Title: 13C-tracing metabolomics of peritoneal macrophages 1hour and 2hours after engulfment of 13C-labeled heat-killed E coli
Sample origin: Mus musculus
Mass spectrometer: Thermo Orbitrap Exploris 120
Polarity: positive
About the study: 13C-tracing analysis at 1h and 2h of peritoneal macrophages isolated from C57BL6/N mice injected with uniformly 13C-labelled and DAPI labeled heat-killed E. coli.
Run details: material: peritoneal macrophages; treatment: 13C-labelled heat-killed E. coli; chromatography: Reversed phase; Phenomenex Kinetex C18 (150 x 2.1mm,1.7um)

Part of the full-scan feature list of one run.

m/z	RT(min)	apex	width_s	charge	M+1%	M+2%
518.322	2.64	2.5e5	6	-	-	-
112.520	2.64	2.0e5	3	-	-	-
497.343	2.64	1.8e5	6	-	-	-
311.164	2.65	8.3e4	3	-	-	-
319.284	2.65	4.6e4	1	-	-	-
341.266	2.65	1.4e5	2	-	-	-
180.149	2.65	4.3e4	4	-	-	-
156.113	2.65	3.9e4	2	-	-	-
496.340	2.66	6.2e5	7	-	-	-
808.077	2.66	4.4e4	12	-	-	-
86.953	2.66	1.9e5	29	-	-	-
388.394	2.66	1.2e5	5	1	30	-
87.064	2.66	8.4e4	26	-	-	-
519.325	2.66	7.5e4	6	-	-	-
762.505	2.66	7.2e4	9	-	-	-
89.395	2.66	6.5e4	21	-	-	-
819.573	2.66	4.1e4	13	-	-	-
297.240	2.67	2.8e5	2	1	18	-
764.523	2.67	8.7e4	10	-	-	-
247.167	2.67	5.5e4	8	-	-	-
706.596	2.67	5.5e4	26	-	-	-
834.527	2.67	4.3e4	16	-	-	-
552.403	2.67	5.5e4	16	-	-	-
692.559	2.67	3.8e4	3	-	-	-
144.113	2.67	3.8e4	4	-	-	-
88.112	2.68	9.2e5	52	-	-	-
818.568	2.68	6.2e4	32	-	-	-
174.957	2.68	4.3e4	4	-	-	-
75.100	2.68	4.2e4	3	-	-	-
101.509	2.68	3.7e4	4	-	-	-
209.013	2.68	1.2e5	40	-	-	-
135.079	2.68	4.6e4	4	-	-	-
167.986	2.68	3.6e4	4	-	-	-
110.071	2.69	7.1e5	5	-	-	-
140.082	2.69	4.1e5	3	-	-	-
123.079	2.69	3.9e5	3	-	-	-
101.035	2.69	3.9e5	3	-	-	-
740.523	2.69	2.5e5	14	-	-	-
121.064	2.69	6.1e4	5	-	-	-
208.119	2.69	4.9e4	4	-	-	-
773.626	2.69	4.2e4	10	-	-	-
407.277	2.69	4.2e4	4	-	-	-
798.624	2.70	7.8e4	25	-	-	-
741.527	2.70	1.6e5	12	-	-	-
108.056	2.70	5.7e4	5	-	-	-
614.484	2.70	5.7e4	10	-	-	-
658.510	2.70	4.4e4	5	-	-	-
158.986	2.70	4.0e4	16	-	-	-
217.120	2.70	3.8e4	2	-	-	-
87.092	2.70	9.2e5	2	-	-	-
167.129	2.70	3.3e5	2	-	-	-
155.129	2.70	2.8e5	2	-	-	-
99.092	2.70	2.1e5	3	-	-	-
152.118	2.70	2.0e5	2	-	-	-
177.113	2.70	1.6e5	2	-	-	-
526.432	2.70	9.0e4	10	-	-	-
222.171	2.70	7.2e4	4	-	-	-
216.151	2.70	6.2e4	1	-	-	-
218.140	2.70	6.1e4	13	-	-	-
161.970	2.70	5.0e4	52	-	-	-
169.108	2.70	4.8e4	2	-	-	-
178.134	2.70	4.6e4	2	-	-	-
139.123	2.70	4.4e4	4	-	-	-
129.102	2.70	4.4e4	2	-	-	-
145.954	2.70	3.9e4	8	-	-	-
128.118	2.71	9.4e5	3	-	-	-
126.103	2.71	9.2e5	3	1	5	-
97.076	2.71	8.1e5	3	-	-	-
112.087	2.71	6.1e5	3	-	-	-
125.107	2.71	1.5e5	2	-	-	-
130.134	2.71	6.5e4	4	-	-	-
570.458	2.71	6.5e4	10	-	-	-
119.082	2.71	6.3e4	4	-	-	-
134.071	2.71	6.1e4	4	-	-	-
100.063	2.71	4.7e4	3	-	-	-
231.135	2.71	4.5e4	13	-	-	-
727.547	2.71	4.0e4	15	-	-	-
818.062	2.71	3.8e4	4	-	-	-
112.520	2.72	1.6e5	4	-	-	-
110.522	2.72	1.3e5	5	-	-	-
132.035	2.72	9.3e4	23	-	-	-
354.932	2.72	4.7e4	22	-	-	-
367.336	2.73	1.4e5	4	-	-	-
544.338	2.73	6.1e4	6	-	-	-
223.988	2.73	5.9e5	81	-	-	-
539.402	2.73	4.8e5	14	1	11	-
533.443	2.73	4.3e5	11	1	19	-
522.356	2.73	1.9e5	6	1	46	-
812.518	2.73	1.0e5	20	-	-	-
482.405	2.73	9.2e4	7	-	-	-
399.308	2.73	8.1e4	10	-	-	-
858.601	2.73	6.5e4	25	1	63	-
133.530	2.74	6.2e4	30	-	-	-
406.338	2.74	4.1e4	4	-	-	-
357.301	2.74	3.6e4	2	-	-	-
113.017	2.74	3.0e5	46	-	-	-
443.334	2.74	9.3e4	10	-	-	-
438.379	2.74	8.1e4	7	-	-	-
516.416	2.74	3.1e5	11	-	-	-
553.369	2.74	2.9e5	11	1	34	-
482.324	2.74	2.5e5	4	1	25	-
561.474	2.74	1.5e5	11	-	-	-
156.150	2.74	4.9e4	2	-	-	-
755.578	2.74	4.6e4	2	-	-	-
178.134	2.74	3.9e4	1	-	-	-
165.991	2.75	9.1e4	35	-	-	-
504.306	2.75	5.8e4	4	-	-	-
224.992	2.75	4.1e4	9	-	-	-
169.145	2.75	2.3e5	3	-	-	-
194.140	2.75	2.1e5	3	-	-	-
181.145	2.75	1.8e5	6	-	-	-
210.171	2.75	7.6e4	7	-	-	-
231.135	2.75	4.6e4	4	-	-	-
86.097	2.75	4.5e4	11	-	-	-
180.150	2.75	4.5e4	3	-	-	-
168.113	2.75	3.8e4	5	-	-	-
126.103	2.76	8.5e5	3	1	8	-
140.082	2.76	3.7e5	2	-	-	-
113.108	2.76	2.4e5	3	-	-	-
110.522	2.76	1.5e5	1	-	-	-
103.087	2.76	1.1e5	3	-	-	-
394.353	2.76	9.3e4	5	-	-	-
771.514	2.76	6.3e4	12	-	-	-
418.748	2.76	5.9e4	13	-	-	-
132.531	2.76	3.8e5	45	-	-	-
123.079	2.76	3.4e5	2	-	-	-
112.520	2.76	2.1e5	4	-	-	-
121.064	2.76	6.7e4	1	-	-	-
353.801	2.76	4.4e4	6	-	-	-
162.103	2.76	3.7e4	8	-	-	-
515.413	2.77	8.9e5	12	-	-	-
97.076	2.77	8.7e5	2	-	-	-
790.537	2.77	4.2e5	24	-	-	-
122.071	2.77	3.8e5	2	-	-	-
539.391	2.77	3.1e5	13	1	42	-
138.103	2.77	2.9e5	3	-	-	-
136.087	2.77	2.8e5	2	-	-	-
149.082	2.77	2.6e5	2	-	-	-
99.092	2.77	2.5e5	2	-	-	-
177.113	2.77	1.8e5	2	-	-	-
95.061	2.77	1.8e5	2	-	-	-
129.066	2.77	1.4e5	2	-	-	-
154.134	2.77	1.4e5	3	-	-	-
202.109	2.77	1.4e5	2	-	-	-
175.098	2.77	1.3e5	2	-	-	-
98.072	2.77	1.2e5	3	-	-	-
125.071	2.77	9.5e4	2	-	-	-
181.108	2.77	8.3e4	7	-	-	-
350.326	2.77	6.5e4	5	-	-	-
217.120	2.77	6.3e4	12	-	-	-
228.008	2.77	5.9e4	38	-	-	-
209.103	2.77	5.2e4	2	-	-	-
147.067	2.77	4.9e4	2	-	-	-
156.113	2.77	4.8e4	6	-	-	-
208.119	2.77	4.4e4	3	-	-	-
100.063	2.77	4.0e4	1	-	-	-
125.083	2.77	3.7e4	2	-	-	-
87.092	2.77	9.3e5	3	-	-	-
112.087	2.77	7.2e5	3	-	-	-
111.092	2.77	6.4e5	3	1	6	-
560.471	2.77	3.7e5	14	-	-	-
155.129	2.77	3.1e5	3	-	-	-
140.118	2.77	2.2e5	3	-	-	-
74.060	2.77	1.9e5	2	-	-	-
107.061	2.77	1.3e5	2	-	-	-
130.134	2.77	7.4e4	6	-	-	-
115.964	2.77	5.7e4	15	-	-	-
771.565	2.77	4.9e4	18	-	-	-
214.141	2.77	4.2e4	22	-	-	-
841.579	2.77	4.0e4	16	-	-	-
86.060	2.77	3.8e4	5	-	-	-
90.507	2.78	4.3e5	32	-	-	-
766.539	2.78	1.2e5	13	-	-	-
114.017	2.78	8.8e4	33	-	-	-
178.991	2.78	5.4e4	18	-	-	-
100.014	2.78	4.7e4	16	-	-	-
517.409	2.78	3.8e4	8	-	-	-
207.018	2.78	2.9e5	45	-	-	-
554.176	2.78	2.8e5	2	1	48	35
112.520	2.78	1.7e5	3	-	-	-
559.132	2.78	1.4e5	2	1	46	-
703.476	2.78	1.3e5	3	-	-	-
371.101	2.78	1.1e5	2	-	-	-
85.395	2.78	9.0e4	19	-	-	-
698.521	2.78	5.2e4	4	-	-	-
89.843	2.78	4.3e4	22	-	-	-
145.954	2.78	4.2e4	27	-	-	-
385.333	2.78	4.1e4	2	-	-	-
85.507	2.78	3.9e4	18	-	-	-
99.512	2.79	6.8e5	45	-	-	-
748.528	2.79	4.5e5	14	1	47	-
100.510	2.79	2.1e5	37	-	-	-
141.983	2.79	1.9e5	72	-	-	-
361.234	2.79	1.2e5	2	-	-	-
517.420	2.79	5.2e4	12	-	-	-
819.573	2.79	4.2e4	2	-	-	-
143.981	2.79	4.1e4	31	-	-	-
186.981	2.79	5.3e5	76	-	-	-
91.505	2.79	1.7e5	28	-	-	-
110.522	2.79	1.5e5	2	-	-	-
383.216	2.79	6.8e4	2	-	-	-
172.115	2.79	6.4e4	2	-	-	-
537.368	2.79	5.6e4	15	-	-	-
813.522	2.79	5.1e4	24	-	-	-
229.120	2.79	5.0e4	3	-	-	-
130.522	2.79	4.0e4	3	-	-	-
119.528	2.79	5.5e4	7	-	-	-
534.435	2.79	5.0e4	9	-	-	-
156.150	2.79	4.8e4	2	-	-	-
817.559	2.79	3.7e4	6	-	-	-
133.033	2.80	5.6e4	6	-	-	-
904.477	2.80	3.6e4	8	-	-	-
131.534	2.80	8.9e5	56	-	-	-
767.542	2.80	6.8e4	13	-	-	-
704.480	2.80	6.2e4	3	-	-	-
327.196	2.80	6.1e4	15	-	-	-
362.926	2.80	4.1e4	4	-	-	-
776.560	2.81	2.0e5	33	-	-	-
125.107	2.81	1.5e5	5	-	-	-
118.528	2.81	5.3e4	4	-	-	-
807.069	2.81	4.5e4	9	-	-	-
86.097	2.81	3.7e4	3	-	-	-
419.249	2.81	3.6e4	4	-	-	-
809.589	2.81	5.1e5	33	-	-	-
791.540	2.81	1.9e5	25	-	-	-
834.602	2.81	1.6e5	34	-	-	-
357.301	2.81	5.0e4	8	-	-	-
118.123	2.81	4.7e4	10	-	-	-
399.764	2.81	3.6e4	3	-	-	-
256.264	2.82	8.3e5	2	1	19	-
139.988	2.82	4.8e5	75	-	-	-
184.002	2.82	8.2e4	14	-	-	-
181.014	2.82	5.2e4	24	-	-	-
412.740	2.82	5.0e4	14	-	-	-
110.522	2.82	1.4e5	1	-	-	-
80.037	2.82	1.2e5	69	-	-	-
182.962	2.82	4.8e4	19	-	-	-
89.116	2.82	4.2e4	16	-	-	-
770.511	2.83	1.0e5	14	-	-	-
409.183	2.83	3.9e4	9	-	-	-
112.520	2.83	1.9e5	2	-	-	-
355.282	2.83	1.3e5	2	-	-	-
835.605	2.83	9.7e4	31	-	-	-
812.617	2.83	8.0e4	2	-	-	-
411.740	2.83	6.2e4	6	-	-	-
333.300	2.83	4.6e4	3	-	-	-
344.289	2.84	1.3e5	25	-	-	-
110.522	2.84	1.0e5	2	-	-	-
120.026	2.84	8.2e4	15	-	-	-
101.509	2.84	4.2e4	7	-	-	-
105.043	2.84	4.3e4	12	-	-	-
169.108	2.84	5.3e4	10	-	-	-
234.171	2.84	3.8e4	2	-	-	-
383.367	2.85	3.5e5	7	1	27	-
140.996	2.85	1.3e5	71	-	-	-
703.549	2.85	5.9e4	3	-	-	-
282.279	2.86	1.6e5	2	-	-	-
143.959	2.86	1.1e5	73	-	-	-
180.124	2.86	1.3e5	5	-	-	-
176.119	2.86	4.2e4	1	-	-	-
193.108	2.86	4.0e4	6	-	-	-
133.033	2.87	4.1e4	6	-	-	-
87.092	2.87	7.9e5	3	-	-	-
384.329	2.87	4.2e4	6	-	-	-
97.076	2.88	8.4e5	2	1	5	-
111.092	2.88	7.4e5	4	-	-	-
140.082	2.88	4.7e5	2	-	-	-
138.103	2.88	3.1e5	4	-	-	-
99.092	2.88	2.6e5	4	-	-	-
113.107	2.88	2.6e5	3	-	-	-
95.061	2.88	2.0e5	2	-	-	-
115.050	2.88	1.7e5	2	-	-	-
107.061	2.88	1.3e5	2	-	-	-
86.080	2.88	1.1e5	4	-	-	-
125.071	2.88	1.1e5	2	-	-	-
76.039	2.88	1.0e5	2	-	-	-
103.087	2.88	9.6e4	4	-	-	-
144.113	2.88	4.8e4	7	-	-	-
96.056	2.88	6.8e4	2	-	-	-
123.092	2.88	6.3e4	4	-	-	-
156.150	2.88	3.9e4	3	-	-	-
147.067	2.88	3.8e4	3	-	-	-
400.764	2.88	6.1e4	20	2	49	-
112.520	2.89	1.5e5	4	-	-	-
765.557	2.89	4.9e4	9	-	-	-
232.182	2.89	4.2e4	1	-	-	-
540.447	2.89	3.9e4	2	-	-	-
175.098	2.89	1.2e5	2	-	-	-
182.140	2.89	6.3e4	8	-	-	-
171.160	2.89	5.3e4	11	-	-	-
209.103	2.89	4.9e4	6	-	-	-
466.329	2.90	1.1e5	5	1	26	-
798.541	2.90	6.1e4	26	-	-	-
184.073	2.90	5.0e4	29	-	-	-
397.383	2.91	4.7e4	8	-	-	-
167.986	2.92	4.0e4	11	-	-	-
837.547	2.92	3.8e4	16	-	-	-
101.035	2.92	4.5e5	2	-	-	-
162.103	2.92	5.0e4	6	-	-	-
72.044	2.93	4.2e4	3	-	-	-
817.558	2.93	4.0e4	15	-	-	-
352.793	2.93	1.5e5	18	-	-	-
702.544	2.93	1.5e5	29	-	-	-
640.195	2.93	1.1e5	6	1	51	41
408.308	2.93	7.3e4	2	-	-	-
228.196	2.93	6.9e4	2	-	-	-
243.135	2.93	4.2e4	5	-	-	-
773.626	2.93	3.9e4	25	-	-	-
452.395	2.93	3.8e4	3	-	-	-
413.324	2.93	2.9e5	2	1	21	-
226.180	2.93	1.0e5	2	-	-	-
119.082	2.94	8.2e4	8	-	-	-
108.056	2.94	6.7e4	12	-	-	-
130.098	2.94	5.2e4	11	-	-	-
168.113	2.94	4.0e4	6	-	-	-
158.092	2.94	3.8e4	5	-	-	-
123.079	2.95	3.7e5	7	-	-	-
112.520	2.95	1.4e5	2	-	-	-
744.556	2.95	1.3e5	21	1	47	-
777.563	2.95	1.0e5	32	-	-	-
100.063	2.95	5.6e4	9	-	-	-
78.287	2.95	5.0e4	28	-	-	-
177.077	2.95	4.8e4	7	-	-	-
218.104	2.95	4.1e4	7	-	-	-
191.093	2.95	3.8e4	4	-	-	-
100.014	2.95	3.8e4	4	-	-	-
806.571	2.96	7.6e5	28	-	-	-
188.979	2.96	7.9e4	69	-	-	-
703.546	2.96	7.6e4	21	-	-	-
117.066	2.96	5.2e4	18	-	-	-
406.338	2.96	5.2e4	19	-	-	-
577.469	2.96	4.3e4	9	-	-	-
112.095	2.96	5.2e4	11	-	-	-
127.123	2.96	5.1e4	7	-	-	-
111.075	2.96	4.6e4	8	-	-	-
86.097	2.96	4.0e4	7	-	-	-
584.473	2.97	4.8e4	1	-	-	-
147.067	2.97	3.6e4	5	-	-	-
807.574	2.97	3.6e5	28	-	-	-
78.175	2.97	1.2e5	29	-	-	-
841.500	2.97	4.6e4	11	-	-	-
175.098	2.97	1.9e5	2	-	-	-
200.093	2.97	1.1e5	6	-	-	-
189.113	2.97	1.1e5	2	-	-	-
96.068	2.97	8.5e4	5	-	-	-
540.447	2.97	7.3e4	2	-	-	-
216.124	2.97	6.7e4	4	-	-	-
135.079	2.97	5.8e4	9	-	-	-
231.135	2.97	5.6e4	9	-	-	-
126.066	2.97	5.2e4	11	-	-	-
156.150	2.97	5.1e4	4	-	-	-
206.104	2.97	4.3e4	10	-	-	-
220.119	2.97	3.9e4	2	-	-	-
228.196	2.99	1.2e5	2	-	-	-
496.421	2.99	6.3e4	3	-	-	-
501.376	2.99	4.1e4	2	-	-	-
226.180	2.99	5.9e4	2	-	-	-
244.191	2.99	5.9e4	2	-	-	-
352.291	3.00	2.9e5	28	-	-	-
407.436	3.00	5.8e4	7	-	-	-
457.350	3.00	5.7e4	2	-	-	-
452.395	3.00	5.0e4	2	-	-	-
187.984	3.00	3.6e4	12	-	-	-
408.368	3.01	6.1e4	4	-	-	-
133.033	3.01	4.6e4	5	-	-	-
97.076	3.02	9.6e5	1	-	-	-
87.092	3.02	9.0e5	1	-	-	-
112.087	3.02	7.8e5	1	-	-	-
111.092	3.02	7.4e5	1	-	-	-
153.114	3.02	7.1e5	2	1	6	-
101.071	3.02	6.7e5	1	-	-	-
163.098	3.02	5.8e5	8	-	-	-
151.098	3.02	4.5e5	2	-	-	-
122.071	3.02	4.3e5	1	-	-	-
167.129	3.02	3.9e5	2	-	-	-
138.103	3.02	3.5e5	1	-	-	-
99.092	3.02	3.3e5	1	-	-	-
136.087	3.02	2.9e5	1	-	-	-
113.108	3.02	2.6e5	1	-	-	-
140.118	3.02	2.5e5	1	-	-	-
114.103	3.02	2.1e5	1	-	-	-
192.124	3.02	2.1e5	2	-	-	-
179.129	3.02	2.0e5	2	-	-	-
129.066	3.02	1.7e5	1	-	-	-
98.072	3.02	1.6e5	1	-	-	-
131.082	3.02	1.6e5	1	-	-	-
125.107	3.02	1.4e5	1	-	-	-
196.156	3.02	1.3e5	2	-	-	-
175.098	3.02	1.3e5	3	-	-	-
72.081	3.02	1.2e5	2	-	-	-
70.065	3.02	1.0e5	1	-	-	-
142.134	3.02	9.8e4	1	-	-	-
193.145	3.02	9.2e4	2	-	-	-
139.098	3.02	8.7e4	1	-	-	-
121.064	3.02	6.8e4	9	-	-	-
139.123	3.02	6.7e4	2	-	-	-
218.140	3.02	6.4e4	2	-	-	-
247.167	3.02	6.1e4	20	-	-	-
208.119	3.02	5.1e4	3	-	-	-
249.182	3.02	5.0e4	7	-	-	-
